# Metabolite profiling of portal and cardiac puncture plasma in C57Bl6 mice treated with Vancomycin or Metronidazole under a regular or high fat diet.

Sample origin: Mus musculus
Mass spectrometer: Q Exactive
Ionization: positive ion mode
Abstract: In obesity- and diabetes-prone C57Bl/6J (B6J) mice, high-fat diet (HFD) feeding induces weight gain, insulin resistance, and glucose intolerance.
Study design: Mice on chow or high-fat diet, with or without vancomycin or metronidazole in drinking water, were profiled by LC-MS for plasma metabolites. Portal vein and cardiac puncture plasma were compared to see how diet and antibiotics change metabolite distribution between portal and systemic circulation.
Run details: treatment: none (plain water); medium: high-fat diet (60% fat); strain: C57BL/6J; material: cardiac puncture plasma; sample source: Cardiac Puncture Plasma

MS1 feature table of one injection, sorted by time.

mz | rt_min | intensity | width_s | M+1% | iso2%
157.060 | 5.76 | 8.4e5 | 4 | 8 | -
553.722 | 5.76 | 2.1e5 | 7 | 23 | -
74.096 | 5.76 | 2.7e6 | 4 | - | -
80.024 | 5.76 | 1.3e6 | 9 | - | -
256.298 | 5.76 | 2.6e5 | 4 | - | -
417.072 | 5.76 | 2.6e5 | 3 | 19 | -
365.241 | 5.76 | 1.8e5 | 4 | - | -
712.990 | 5.77 | 1.9e5 | 6 | - | -
130.158 | 5.77 | 1.9e6 | 2 | - | -
534.375 | 5.78 | 1.8e5 | 9 | - | -
440.407 | 5.79 | 1.1e6 | 3 | 26 | 5
124.086 | 5.79 | 3.2e5 | 7 | 5 | -
300.287 | 5.79 | 2.9e5 | 4 | 22 | -
258.107 | 5.79 | 5.0e5 | 4 | 9 | -
312.324 | 5.79 | 4.4e5 | 7 | - | -
496.204 | 5.79 | 3.8e5 | 9 | 38 | -
130.158 | 5.80 | 2.7e6 | 1 | - | -
346.308 | 5.80 | 1.9e6 | 4 | 24 | -
516.191 | 5.80 | 1.2e6 | 5 | - | -
112.050 | 5.80 | 4.8e5 | 5 | - | -
286.308 | 5.80 | 3.2e5 | 3 | 20 | -
139.049 | 5.80 | 3.8e5 | 1 | - | -
496.216 | 5.80 | 3.4e5 | 3 | - | -
74.096 | 5.81 | 2.8e6 | 2 | - | -
173.091 | 5.81 | 3.3e5 | 5 | - | -
228.267 | 5.81 | 1.9e6 | 4 | 17 | -
214.252 | 5.81 | 4.3e5 | 4 | 14 | -
517.194 | 5.81 | 3.2e5 | 5 | - | -
534.710 | 5.81 | 2.1e5 | 7 | - | -
270.314 | 5.82 | 3.7e5 | 3 | 23 | -
593.438 | 5.82 | 3.3e5 | 3 | 68 | -
342.370 | 5.82 | 9.7e5 | 5 | 25 | -
259.200 | 5.82 | 3.4e5 | 6 | 14 | -
340.391 | 5.83 | 7.4e5 | 3 | 26 | 4
388.251 | 5.83 | 1.5e6 | 5 | 17 | -
372.241 | 5.84 | 3.1e5 | 3 | - | -
358.225 | 5.85 | 2.6e5 | 4 | 33 | -
166.071 | 5.85 | 3.1e6 | 3 | 6 | -
182.984 | 5.85 | 6.0e5 | 1 | - | -
184.985 | 5.85 | 3.9e5 | 2 | - | -
379.235 | 5.85 | 3.0e5 | 3 | 23 | -
188.053 | 5.86 | 2.3e5 | 4 | - | -
473.276 | 5.86 | 2.0e5 | 7 | 22 | -
272.256 | 5.87 | 8.2e5 | 3 | 17 | -
258.277 | 5.87 | 6.7e5 | 3 | 20 | -
80.020 | 5.87 | 4.3e5 | 12 | - | -
603.289 | 5.87 | 3.6e5 | 4 | 30 | -
173.078 | 5.87 | 2.4e5 | 22 | - | -
621.299 | 5.87 | 2.2e5 | 4 | - | -
472.273 | 5.88 | 8.0e5 | 7 | - | -
242.283 | 5.88 | 3.6e5 | 4 | 21 | -
337.210 | 5.88 | 2.6e5 | 4 | 25 | -
342.137 | 5.88 | 2.5e5 | 4 | - | -
132.076 | 5.88 | 2.0e5 | 2 | - | -
515.028 | 5.88 | 1.9e5 | 8 | 107 | -
312.360 | 5.88 | 8.2e5 | 3 | 26 | -
203.052 | 5.88 | 5.5e5 | 4 | 5 | -
318.277 | 5.88 | 4.1e5 | 5 | 26 | -
162.075 | 5.88 | 2.6e5 | 5 | - | -
364.119 | 5.88 | 2.5e5 | 1 | - | -
186.221 | 5.88 | 1.5e6 | 3 | 13 | -
244.078 | 5.88 | 7.4e5 | 4 | 9 | -
300.287 | 5.88 | 5.4e5 | 3 | 20 | -
328.319 | 5.88 | 2.4e5 | 3 | 31 | -
200.236 | 5.89 | 1.5e6 | 4 | 13 | -
74.096 | 5.89 | 3.1e6 | 1 | - | -
169.075 | 5.89 | 5.0e5 | 3 | 11 | -
302.303 | 5.90 | 2.6e5 | 3 | - | -
137.045 | 5.90 | 2.1e5 | 3 | - | -
246.093 | 5.91 | 2.0e5 | 4 | - | -
245.184 | 5.91 | 1.2e6 | 6 | 13 | -
430.386 | 5.91 | 2.9e5 | 4 | 30 | -
348.324 | 5.92 | 7.0e5 | 5 | 26 | -
314.339 | 5.92 | 3.7e5 | 5 | - | -
570.116 | 5.92 | 2.6e6 | 3 | 28 | 12
323.194 | 5.93 | 6.2e5 | 3 | 24 | -
284.329 | 5.94 | 8.6e5 | 3 | 23 | -
226.142 | 5.94 | 3.2e5 | 7 | 14 | -
230.246 | 5.94 | 1.2e6 | 3 | 15 | -
216.031 | 5.95 | 8.5e5 | 5 | 8 | 5
331.037 | 5.95 | 7.6e5 | 4 | 12 | -
560.324 | 5.95 | 2.3e5 | 6 | 26 | -
792.547 | 5.95 | 1.9e5 | 3 | 57 | -
231.169 | 5.96 | 2.1e6 | 6 | 12 | -
402.355 | 5.96 | 2.7e5 | 3 | 25 | -
615.450 | 5.96 | 2.5e5 | 4 | 83 | -
459.200 | 5.96 | 3.3e5 | 4 | 29 | -
369.136 | 5.96 | 2.8e5 | 3 | 19 | -
224.112 | 5.96 | 2.3e5 | 5 | - | -
278.246 | 5.97 | 4.4e5 | 3 | 24 | -
172.205 | 5.97 | 2.5e5 | 3 | - | -
530.037 | 5.97 | 2.1e5 | 7 | - | -
474.253 | 5.97 | 2.7e5 | 3 | - | -
339.204 | 5.98 | 6.3e5 | 3 | 19 | -
314.303 | 5.98 | 2.4e5 | 3 | 23 | -
87.055 | 5.98 | 2.4e5 | 20 | - | -
460.237 | 5.99 | 2.8e5 | 3 | 27 | -
626.153 | 6.00 | 3.8e5 | 4 | 46 | 52
320.292 | 6.00 | 2.2e5 | 4 | 31 | -
150.054 | 6.00 | 2.1e5 | 4 | - | -
